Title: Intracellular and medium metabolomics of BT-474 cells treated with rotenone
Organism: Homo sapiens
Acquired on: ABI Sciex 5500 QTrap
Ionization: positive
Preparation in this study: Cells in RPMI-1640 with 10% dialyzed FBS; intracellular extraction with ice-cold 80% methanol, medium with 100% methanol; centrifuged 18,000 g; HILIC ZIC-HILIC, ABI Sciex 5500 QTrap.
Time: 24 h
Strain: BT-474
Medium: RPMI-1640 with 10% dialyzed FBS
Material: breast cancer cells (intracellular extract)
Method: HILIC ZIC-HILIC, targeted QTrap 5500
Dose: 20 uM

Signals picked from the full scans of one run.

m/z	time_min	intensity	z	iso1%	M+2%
456.800	4.21	3.2e2	-	-	-
69.070	4.41	8.2e6	-	-	-
86.096	4.42	8.6e6	-	-	-
122.027	6.00	1.3e5	-	-	-
90.055	6.37	9.0e6	-	-	-
90.055	6.73	7.8e5	-	-	-
122.027	6.82	2.9e5	-	-	-
76.039	6.91	3.0e6	-	-	-
60.080	9.97	2.6e6	-	-	-
60.080	11.40	1.3e4	-	-	-
60.080	12.09	6.9e3	-	-	-
